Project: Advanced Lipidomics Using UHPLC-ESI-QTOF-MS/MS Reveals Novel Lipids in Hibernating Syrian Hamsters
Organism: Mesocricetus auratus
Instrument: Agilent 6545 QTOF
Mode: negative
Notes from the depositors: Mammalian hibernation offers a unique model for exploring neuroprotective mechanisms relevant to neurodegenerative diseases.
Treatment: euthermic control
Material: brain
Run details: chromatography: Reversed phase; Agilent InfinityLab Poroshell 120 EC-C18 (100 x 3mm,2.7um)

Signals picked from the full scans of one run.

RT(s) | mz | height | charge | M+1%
41 | 303.083 | 2.2e5 | 1 | 12
41 | 285.073 | 1.4e5 | 1 | 11
41 | 325.064 | 1.3e4 | 1 | 12
41 | 607.173 | 1.0e4 | 1 | 28
42 | 188.056 | 1.4e4 | - | -
42 | 195.992 | 9.8e3 | - | -
42 | 500.083 | 9.0e3 | 1 | 21
42 | 174.041 | 2.8e5 | 1 | 6
42 | 130.051 | 1.1e5 | 1 | 6
42 | 138.970 | 1.8e4 | - | -
42 | 114.019 | 1.0e4 | - | -
42 | 112.040 | 9.0e3 | - | -
42 | 439.090 | 8.5e3 | - | -
43 | 577.129 | 6.5e4 | 1 | 19
43 | 328.034 | 1.8e4 | - | -
43 | 549.133 | 8.8e3 | - | -
43 | 314.018 | 8.5e3 | 1 | 19
43 | 128.035 | 3.5e5 | 1 | 5
43 | 122.969 | 1.9e5 | - | -
43 | 273.038 | 1.4e5 | 1 | 8
43 | 296.008 | 9.0e4 | 1 | 8
43 | 124.991 | 7.8e4 | - | -
43 | 308.098 | 7.3e4 | 1 | 12
43 | 146.046 | 6.7e4 | 1 | 7
43 | 166.018 | 5.9e4 | - | -
43 | 100.968 | 5.8e4 | - | -
43 | 152.002 | 4.8e4 | - | -
43 | 115.004 | 4.6e4 | 1 | 5
43 | 102.056 | 4.5e4 | 1 | 5
43 | 280.103 | 4.3e4 | 1 | 12
43 | 322.114 | 2.4e4 | 1 | 17
43 | 105.019 | 2.0e4 | - | -
43 | 245.043 | 1.9e4 | - | -
43 | 198.988 | 1.6e4 | - | -
43 | 216.978 | 1.6e4 | - | -
43 | 218.994 | 1.6e4 | - | -
43 | 178.018 | 1.6e4 | - | -
43 | 217.083 | 1.6e4 | - | -
43 | 185.022 | 1.5e4 | - | -
43 | 259.021 | 1.0e4 | - | -
43 | 110.984 | 9.1e3 | - | -
43 | 228.998 | 8.3e3 | - | -
43 | 249.004 | 8.2e3 | - | -
44 | 132.030 | 5.9e4 | - | -
44 | 133.014 | 4.7e4 | 1 | 5
44 | 218.103 | 3.8e4 | 1 | 13
44 | 165.040 | 3.7e4 | - | -
44 | 955.971 | 3.0e4 | 1 | 17
44 | 1010.026 | 1.7e4 | 1 | 22
44 | 167.021 | 1.5e4 | - | -
44 | 134.894 | 1.1e4 | - | -
44 | 195.050 | 1.1e4 | - | -
44 | 140.035 | 8.8e3 | - | -
44 | 172.988 | 8.7e3 | - | -
44 | 118.904 | 3.4e4 | - | -
44 | 116.907 | 3.3e4 | - | -
44 | 120.901 | 1.0e4 | - | -
44 | 161.045 | 8.6e3 | - | -
45 | 118.992 | 7.2e4 | - | -
45 | 151.026 | 5.6e4 | 1 | 6
45 | 201.038 | 2.2e4 | - | -
45 | 172.025 | 1.7e4 | 1 | 7
45 | 112.986 | 1.6e4 | - | -
45 | 146.983 | 1.3e4 | - | -
45 | 124.007 | 9.6e4 | 1 | 3
45 | 179.056 | 8.4e4 | - | -
45 | 162.982 | 3.5e4 | 1 | 4
45 | 267.073 | 3.0e4 | 1 | 10
45 | 269.087 | 1.4e4 | - | -
45 | 1081.898 | 1.1e4 | 1 | 22
45 | 310.115 | 1.1e4 | 1 | 19
45 | 171.027 | 9.5e3 | - | -
46 | 141.017 | 9.9e4 | 1 | 5
46 | 130.061 | 1.5e4 | - | -
46 | 282.155 | 1.3e4 | 1 | 14
46 | 212.065 | 1.1e4 | - | -
46 | 356.117 | 1.0e4 | 1 | 17
46 | 145.062 | 9.7e4 | 1 | 6
46 | 114.056 | 1.1e4 | 1 | 6
46 | 127.051 | 9.9e3 | - | -
47 | 134.047 | 9.8e4 | - | -
47 | 135.030 | 7.2e4 | 1 | 6
47 | 104.035 | 2.1e4 | - | -
47 | 156.990 | 2.0e4 | 1 | 6
47 | 116.072 | 1.3e4 | 1 | 5
47 | 111.019 | 5.3e4 | 1 | 5
47 | 118.051 | 2.7e4 | - | -
47 | 189.112 | 9.9e3 | 1 | 13
48 | 130.087 | 4.8e4 | 1 | 7
49 | 164.071 | 2.3e4 | 1 | 13
49 | 381.191 | 8.7e3 | 1 | 22
50 | 291.146 | 8.2e3 | 1 | 21
52 | 100.933 | 8.4e3 | - | -
53 | 138.019 | 1.3e4 | 1 | 9
53 | 351.217 | 1.3e4 | 1 | 23
54 | 293.175 | 9.7e3 | 1 | 23
58 | 179.071 | 2.0e4 | 1 | 10
59 | 115.004 | 1.4e4 | - | -
59 | 313.238 | 8.2e3 | 1 | 22
59 | 335.222 | 1.1e4 | 1 | 21
59 | 309.207 | 8.6e3 | 1 | 22
60 | 157.123 | 1.1e4 | 1 | 9
60 | 133.014 | 2.0e4 | - | -
64 | 473.218 | 1.8e4 | 1 | 27
68 | 343.228 | 3.5e4 | 1 | 24
70 | 293.212 | 8.6e3 | 1 | 21
70 | 317.212 | 1.8e4 | 1 | 22
75 | 297.243 | 4.9e4 | 1 | 21
75 | 319.228 | 4.3e4 | 1 | 24
81 | 313.238 | 1.1e4 | 1 | 22
82 | 297.243 | 7.4e4 | 1 | 20
82 | 295.228 | 3.6e4 | 1 | 20
86 | 317.212 | 3.4e4 | 1 | 19
88 | 319.228 | 2.1e4 | 1 | 23
89 | 199.170 | 4.0e4 | 1 | 13
89 | 341.212 | 1.8e4 | 1 | 28
103 | 297.243 | 1.1e4 | 1 | 22
105 | 122.969 | 4.3e4 | - | -
122 | 524.278 | 1.2e4 | 1 | 35
123 | 297.243 | 1.1e4 | 1 | 23
126 | 500.278 | 1.8e4 | 1 | 31
126 | 100.968 | 4.1e4 | - | -
129 | 168.972 | 8.7e3 | - | -
129 | 602.346 | 8.3e3 | 1 | 33
130 | 227.201 | 1.7e5 | 1 | 13
130 | 524.278 | 4.9e4 | 1 | 30
135 | 500.278 | 3.9e4 | 1 | 26
142 | 253.217 | 3.1e5 | 1 | 16
144 | 554.346 | 1.2e4 | 1 | 27
144 | 327.234 | 3.7e6 | 1 | 23
144 | 283.243 | 2.8e4 | 1 | 24
144 | 409.235 | 2.1e4 | 1 | 25
149 | 241.217 | 1.7e4 | 1 | 18
155 | 303.235 | 5.0e6 | 1 | 30
155 | 385.236 | 3.0e4 | 1 | 23
155 | 607.473 | 1.1e4 | 1 | 40
156 | 554.346 | 7.9e4 | 1 | 27
156 | 636.349 | 9.1e3 | 1 | 29
157 | 241.217 | 7.8e4 | 1 | 16
160 | 361.259 | 3.1e4 | 1 | 21
160 | 227.201 | 9.1e3 | 1 | 19
160 | 279.233 | 6.5e5 | 1 | 18
161 | 478.293 | 4.9e4 | 1 | 23
161 | 452.278 | 3.0e4 | 1 | 23
165 | 528.309 | 1.1e4 | 1 | 26
166 | 580.362 | 5.3e4 | 1 | 26
167 | 406.296 | 2.2e4 | 1 | 26
168 | 329.248 | 5.7e4 | 1 | 22
170 | 267.233 | 1.7e5 | 1 | 15
171 | 599.319 | 2.1e4 | 1 | 25
172 | 478.293 | 5.2e4 | 1 | 24
174 | 524.299 | 1.0e4 | 1 | 34
174 | 329.249 | 3.8e5 | 1 | 23
174 | 528.309 | 1.2e4 | 1 | 30
177 | 461.290 | 2.2e4 | 1 | 27
180 | 305.248 | 1.9e5 | 1 | 19
183 | 437.290 | 2.7e4 | 1 | 28
184 | 633.509 | 8.4e3 | 1 | 43
184 | 337.236 | 4.2e4 | 1 | 23
184 | 436.283 | 1.1e4 | - | -
185 | 255.235 | 5.1e6 | 1 | 24
185 | 511.473 | 2.2e4 | 1 | 38
185 | 419.239 | 1.2e4 | 1 | 22
185 | 353.215 | 8.6e3 | 1 | 29
189 | 355.264 | 1.3e4 | 1 | 25
189 | 305.248 | 1.0e5 | 1 | 21
190 | 358.296 | 2.9e4 | 1 | 29
193 | 462.299 | 2.5e4 | 1 | 26
196 | 281.251 | 6.0e6 | 1 | 31
196 | 363.251 | 5.8e4 | 1 | 18
196 | 563.504 | 3.8e4 | 1 | 40
196 | 445.254 | 1.5e4 | 1 | 29
196 | 379.231 | 1.5e4 | 1 | 23
196 | 585.486 | 1.2e4 | 1 | 42
199 | 331.265 | 1.0e6 | 1 | 22
201 | 384.311 | 6.8e4 | 1 | 25
204 | 389.291 | 5.3e5 | 1 | 22
204 | 349.275 | 1.3e4 | 1 | 23
204 | 365.246 | 1.0e4 | 1 | 17
205 | 269.248 | 5.6e4 | 1 | 18
207 | 582.377 | 3.0e4 | 1 | 32
208 | 506.325 | 2.9e4 | 1 | 26
210 | 307.264 | 1.5e5 | 1 | 20
212 | 389.292 | 2.8e6 | 1 | 21
212 | 255.233 | 2.2e5 | 1 | 17
212 | 269.248 | 1.5e5 | 1 | 17
212 | 480.310 | 1.2e5 | 1 | 23
212 | 349.275 | 6.3e4 | 1 | 19
212 | 365.246 | 3.0e4 | 1 | 22
212 | 562.312 | 1.5e4 | 1 | 27
212 | 375.272 | 1.4e4 | 1 | 33
212 | 397.274 | 1.2e4 | - | -
212 | 277.184 | 1.1e4 | 1 | 22
212 | 291.200 | 9.9e3 | 1 | 15
212 | 325.184 | 9.6e3 | 1 | 21
212 | 311.168 | 9.4e3 | 1 | 18
212 | 599.525 | 9.2e3 | 1 | 39
212 | 644.315 | 8.3e3 | 1 | 29
212 | 423.271 | 9.0e3 | 1 | 21
213 | 415.306 | 1.6e4 | 1 | 26
